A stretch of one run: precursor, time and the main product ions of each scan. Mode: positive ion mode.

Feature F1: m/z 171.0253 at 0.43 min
# peak_mz	RA (%)
84.962	4
96.078	4
111.050	4
114.056	3
125.977	3
126.026	3
136.058	3
142.049	36
148.014	3
150.093	4
151.040	7
151.947	4
152.067	7
152.102	3
156.069	3
169.030	5
171.026	100

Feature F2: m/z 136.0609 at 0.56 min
# peak_mz	RA (%)
91.053	6
103.021	7
119.036	9
136.059	100

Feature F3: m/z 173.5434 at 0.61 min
# peak_mz	RA (%)
84.959	5
87.008	4
105.014	5
122.018	4
124.988	4
125.067	3
128.024	5
132.022	5
137.028	15
138.963	4
139.030	4
148.044	3
150.014	8
153.032	3
155.103	5
162.018	5
162.035	17
162.089	3
162.137	8
169.032	3
171.040	100

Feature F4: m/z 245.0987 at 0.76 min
# peak_mz	RA (%)
95.046	13
125.062	8
131.047	25
157.064	8
157.088	10
169.068	8
172.084	7
176.978	7
177.016	10
181.014	11
184.061	10
184.976	8
189.056	28
190.055	8
191.071	8
198.958	6
214.055	8
216.970	10
218.930	9
229.085	27
230.111	7
231.946	12
234.906	6
245.101	100

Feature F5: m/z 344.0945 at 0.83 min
# peak_mz	RA (%)
84.053	4
107.050	2
114.096	4
127.040	5
138.051	50
139.052	3
140.056	2
148.060	4
152.048	6
152.104	2
154.041	2
156.052	3
163.071	4
165.077	2
182.040	16
196.001	3
197.091	3
200.970	3
202.065	4
247.038	3
251.017	2
261.178	2
267.003	3
268.071	3
279.050	3
283.091	3
298.937	3
301.086	3
308.066	2
309.061	3
314.937	4
321.047	3
324.927	4
334.080	2
340.886	4
344.093	100

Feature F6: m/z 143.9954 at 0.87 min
# peak_mz	RA (%)
84.957	100
97.967	46
100.073	23
102.969	20
125.985	29
129.035	25
131.983	21
137.135	20

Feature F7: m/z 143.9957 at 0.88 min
# peak_mz	RA (%)
84.959	100
85.030	89
97.963	25
98.036	35
99.044	35
100.049	35
100.066	27
125.019	52
125.037	27
143.997	39

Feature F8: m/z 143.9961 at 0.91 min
# peak_mz	RA (%)
84.958	100
96.995	35
97.024	43
113.026	44
120.984	41
122.019	93

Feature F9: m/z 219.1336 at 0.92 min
# peak_mz	RA (%)
84.960	34
86.097	42
95.008	25
96.112	28
101.020	32
106.049	51
112.108	34
122.129	20
128.985	44
132.103	100
133.105	31
133.993	24
135.115	39
154.993	37
160.068	76
161.031	31
161.080	27
163.013	61
166.988	32
171.959	35
173.121	44
174.131	42
184.105	23
188.054	37
201.054	28
206.073	39
206.131	47
207.031	45
209.060	27
210.037	17

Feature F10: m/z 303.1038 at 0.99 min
# peak_mz	RA (%)
121.064	3
128.988	3
131.000	3
131.046	3
135.046	3
146.973	3
147.050	6
152.068	4
165.055	3
172.069	4
179.017	3
183.091	2
184.069	3
203.043	6
207.048	3
212.078	4
214.871	3
217.029	3
229.048	5
235.003	3
238.121	3
242.029	3
246.131	3
252.050	3
253.176	3
258.015	5
259.090	14
263.017	3
263.905	3
274.808	5
276.059	3
276.102	4
282.032	3
301.073	3
301.128	17
303.105	100

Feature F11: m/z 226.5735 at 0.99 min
# peak_mz	RA (%)
100.079	30
112.084	38
119.045	30
121.029	71
142.935	27
142.963	40
148.051	35
155.034	30
155.083	30
156.068	31
159.038	29
166.959	31
167.072	70
171.063	26
174.964	27
175.036	86
177.003	25
183.033	34
183.080	23
184.960	32
185.054	68
186.961	42
187.038	83
187.072	26
197.056	27
202.041	40
204.964	30
207.957	29
211.076	51
213.054	82
214.059	100
216.978	36
217.081	39
223.077	31
224.911	52
225.068	27

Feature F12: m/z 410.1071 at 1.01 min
# peak_mz	RA (%)
97.032	7
110.969	7
127.041	7
145.050	6
158.979	12
177.000	6
177.984	7
190.049	7
193.041	8
211.094	9
221.855	6
225.047	6
227.026	7
227.050	8
231.053	9
232.932	10
233.036	6
237.020	6
243.084	7
247.047	7
265.045	6
275.065	6
287.010	6
295.078	8
304.149	6
319.037	8
334.086	11
339.050	9
349.140	7
353.797	7
363.050	7
372.042	10
383.050	6
388.912	8
403.057	11
410.112	100

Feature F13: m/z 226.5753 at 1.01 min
# peak_mz	RA (%)
114.026	21
121.066	17
127.038	35
137.059	27
141.066	17
147.068	25
151.000	22
156.975	34
160.964	25
167.074	37
171.991	22
172.043	26
173.060	17
175.033	22
177.047	17
179.963	21
180.045	29
184.042	19
184.967	100
185.975	17
186.940	23
187.072	18
189.010	21
193.048	22
195.037	20
201.098	17
202.979	36
203.041	18
204.049	77
206.060	25
209.077	22
210.025	18
215.067	22
219.020	18
225.029	36
225.071	37

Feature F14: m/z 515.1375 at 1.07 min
# peak_mz	RA (%)
74.974	4
127.035	13
128.041	4
128.085	4
151.037	10
159.025	5
165.062	4
167.074	7
169.044	5
194.107	4
205.045	5
209.156	4
219.064	7
227.091	4
229.092	7
242.146	4
260.994	4
267.084	20
268.086	6
279.982	3
280.011	5
287.104	4
295.065	5
337.055	4
337.093	3
345.129	6
355.027	5
364.008	4
364.135	5
385.020	4
389.065	4
442.163	5
443.034	4
471.155	17
472.151	7
515.138	100

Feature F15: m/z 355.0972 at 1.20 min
# peak_mz	RA (%)
102.055	6
105.033	15
132.032	7
133.083	6
134.085	6
139.074	6
147.047	6
151.043	11
157.087	8
161.060	10
164.072	18
167.036	6
173.113	5
177.051	6
182.081	20
186.070	7
189.123	6
190.096	6
192.042	13
193.150	17
195.123	6
231.041	7
237.076	7
241.039	5
241.060	8
249.076	21
256.960	6
263.057	6
282.108	6
287.095	6
293.057	7
303.109	7
331.014	7
345.182	8
353.088	17
355.099	100

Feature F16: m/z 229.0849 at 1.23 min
# peak_mz	RA (%)
86.096	5
97.969	2
104.015	4
110.073	1
127.038	2
131.047	4
141.068	3
142.025	2
146.034	3
147.041	4
148.043	2
158.061	2
159.045	3
159.951	3
170.049	2
173.050	1
173.130	3
174.043	2
175.037	13
183.045	3
185.126	2
186.067	3
187.035	7
196.065	2
199.032	1
201.056	3
204.965	2
205.058	2
211.078	2
213.053	5
214.068	6
218.064	1
219.022	3
219.075	5
220.071	2
229.085	100

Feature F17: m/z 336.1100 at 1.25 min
# peak_mz	RA (%)
79.051	7
106.935	7
109.069	5
111.081	4
114.101	4
122.025	24
127.070	4
129.106	4
134.948	5
135.042	6
137.062	10
140.085	5
140.981	4
146.058	5
147.044	18
151.071	8
155.068	71
156.072	7
156.973	5
157.065	5
167.071	19
175.109	4
186.079	9
189.136	5
197.082	10
198.081	4
199.094	6
202.118	6
249.060	6
254.063	5
273.051	4
284.137	5
292.234	5
318.096	6
334.041	6
336.109	100

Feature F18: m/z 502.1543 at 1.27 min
# peak_mz	RA (%)
116.076	9
127.035	3
134.064	3
139.038	100
140.044	6
145.050	3
146.060	3
170.026	3
175.114	3
177.053	3
185.089	3
188.069	10
195.070	3
208.061	3
215.029	3
217.077	3
229.084	3
237.029	5
245.139	3
254.100	8
302.073	3
314.129	3
323.130	4
343.106	6
346.191	3
351.092	4
387.090	23
388.065	3
388.100	5
410.106	4
419.135	3
461.417	4
488.594	3
499.136	25
500.142	9
502.155	38

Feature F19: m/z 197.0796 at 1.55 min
# peak_mz	RA (%)
105.031	4
110.105	7
123.042	14
125.056	17
140.042	4
144.075	7
144.979	5
150.062	6
151.036	100
151.084	9
152.040	9
156.048	8
161.027	5
173.012	6
174.967	21
176.009	6
176.980	4
177.013	8
178.062	7
179.067	22
180.070	5
180.171	2
186.935	4
186.971	4
192.984	4
197.077	56

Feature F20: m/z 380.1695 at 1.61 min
# peak_mz	RA (%)
91.058	6
105.017	5
105.034	10
110.067	5
112.043	6
115.075	9
127.037	7
128.065	6
129.055	16
130.998	5
133.061	5
142.956	6
147.039	7
158.989	5
160.999	6
161.997	6
173.062	5
175.039	8
177.049	7
182.142	6
183.077	6
192.981	5
218.117	97
228.988	6
239.021	5
261.312	6
295.032	6
306.989	7
318.118	5
332.368	6
334.047	5
336.143	11
337.052	13
339.084	6
378.249	7
380.173	100

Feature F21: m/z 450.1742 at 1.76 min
# peak_mz	RA (%)
121.063	25
125.062	5
127.037	3
137.064	5
138.090	36
139.095	5
145.038	3
145.055	4
149.096	4
151.039	100
151.114	4
152.042	5
169.048	9
171.103	7
192.078	3
195.104	4
198.132	3
210.083	3
215.032	3
223.059	5
236.030	4
251.173	3
255.160	3
277.069	4
292.043	3
295.080	10
307.177	3
311.068	3
313.087	11
349.214	3
409.691	4
415.106	3
424.148	5
432.181	3
448.159	3
450.177	65

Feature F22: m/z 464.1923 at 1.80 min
# peak_mz	RA (%)
85.026	3
97.029	8
105.019	3
107.087	3
121.063	23
125.057	3
133.049	5
136.014	4
136.037	6
149.094	3
151.038	85
152.041	5
152.105	10
153.109	3
154.047	10
161.130	3
169.049	3
174.089	3
177.056	8
185.042	3
193.081	5
197.076	3
207.072	4
211.095	5
212.100	5
267.125	5
280.082	9
285.135	19
286.130	4
295.049	4
295.077	6
298.089	4
308.047	4
313.097	3
462.134	15
464.189	100

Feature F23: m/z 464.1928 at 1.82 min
# peak_mz	RA (%)
111.078	10
115.038	15
121.064	37
122.059	15
137.063	14
145.047	15
149.093	16
151.039	100
152.104	20
154.049	25
161.128	12
169.044	18
177.053	24
178.085	24
182.062	11
187.066	14
196.071	11
197.093	17
207.058	17
211.093	21
214.041	12
220.095	13
258.266	11
271.115	15
285.129	28
295.079	20
297.098	11
298.086	11
315.110	19
333.102	11
344.143	22
349.103	15
413.138	11
462.096	24
462.144	13
462.213	13

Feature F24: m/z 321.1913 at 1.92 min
# peak_mz	RA (%)
98.977	5
105.032	5
112.092	7
114.100	5
116.075	5
133.100	7
136.064	8
150.054	8
152.042	9
173.082	4
173.131	10
177.053	85
178.058	10
181.043	5
182.045	6
182.071	5
189.058	6
201.103	5
207.066	11
211.046	5
219.073	5
238.052	7
243.113	7
265.151	5
268.071	7
275.103	9
278.068	7
286.110	6
290.135	8
296.077	6
300.085	5
300.896	5
304.072	8
308.099	7
317.083	5
321.193	100

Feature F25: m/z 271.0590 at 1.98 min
# peak_mz	RA (%)
120.080	100
121.084	9
126.998	5
128.051	6
144.080	4
146.058	10
149.061	5
162.089	6
166.085	30
167.037	4
172.074	11
176.036	9
178.054	5
188.070	10
196.062	6
202.051	4
202.086	29
206.078	26
220.062	23
222.041	14
226.085	6
228.038	6
228.060	5
230.078	6
236.057	5
237.064	8
238.074	28
240.053	30
246.044	12
248.057	5
249.063	6
252.088	16
253.090	9
256.133	13
264.052	13
271.059	71

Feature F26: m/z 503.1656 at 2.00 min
# peak_mz	RA (%)
120.079	21
137.060	2
146.058	4
166.082	4
177.053	4
188.070	12
192.065	4
193.011	2
193.049	45
194.051	3
206.081	67
207.066	6
207.082	6
234.076	10
252.011	2
252.085	100
253.089	10
262.147	3
274.073	2
302.174	3
320.180	3
325.104	4
326.142	5
355.102	27
356.105	6
357.110	3
376.099	2
424.197	2
488.192	6

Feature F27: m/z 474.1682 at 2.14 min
# peak_mz	RA (%)
121.062	16
122.064	7
123.115	13
126.024	11
127.033	42
138.092	23
145.026	20
147.046	7
147.115	7
170.076	8
175.036	9
177.026	7
177.054	58
185.097	72
186.100	43
187.092	7
189.120	9
196.067	6
203.068	26
207.138	22
209.080	7
209.148	9
213.051	7
225.146	14
230.093	10
231.044	8
249.001	7
325.109	11
327.077	8
385.144	8
394.110	7
430.134	9
430.181	100
431.178	31
471.157	8
474.167	85

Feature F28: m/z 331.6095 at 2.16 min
# peak_mz	RA (%)
98.975	9
99.980	4
116.984	11
134.997	5
149.061	20
158.996	10
159.077	4
167.069	20
177.005	16
181.086	12
183.048	3
187.071	11
191.076	5
194.045	7
195.014	6
201.090	4
207.065	3
217.085	4
219.101	8
220.101	6
228.082	3
231.100	4
237.024	4
243.053	4
248.076	5
249.056	3
249.113	8
281.038	3
287.103	3
320.031	4
320.100	100
320.340	5
321.103	8
322.091	4
329.107	63
330.102	9

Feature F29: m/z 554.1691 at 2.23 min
# peak_mz	RA (%)
121.064	8
145.027	3
149.059	8
150.060	3
151.039	3
154.057	3
167.070	11
175.039	7
177.052	21
179.064	3
180.073	3
181.050	7
181.083	9
182.105	3
191.069	8
192.076	7
194.044	3
195.060	3
205.134	3
207.065	15
209.079	100
210.081	13
223.058	26
224.059	4
267.091	3
273.811	3
303.090	4
304.084	3
339.100	4
347.079	5
348.081	3
359.132	3
370.111	4
371.115	3
551.150	3
551.227	7

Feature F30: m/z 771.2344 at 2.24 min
# peak_mz	RA (%)
113.064	9
177.052	16
191.148	9
201.054	10
207.064	25
219.036	9
219.102	9
247.075	9
303.050	43
303.076	22
313.069	32
314.076	20
343.081	20
344.083	23
345.102	14
347.077	13
367.088	26
379.076	11
381.087	16
391.079	19
397.085	12
409.098	15
427.099	16
445.132	12
446.118	10
450.148	10
463.125	18
465.135	11
505.138	10
563.173	10
625.177	13
753.213	18
754.221	9
769.150	13
769.238	14
771.238	100

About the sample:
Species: Citrus sinensis
MS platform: maXis 4G
Preparation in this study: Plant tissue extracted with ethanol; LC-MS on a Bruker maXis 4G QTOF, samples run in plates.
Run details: hlb disease rating: 3.5; material: Budwood; genotype: rootstock: Cleopatra Mandarin; strain: Temple
Data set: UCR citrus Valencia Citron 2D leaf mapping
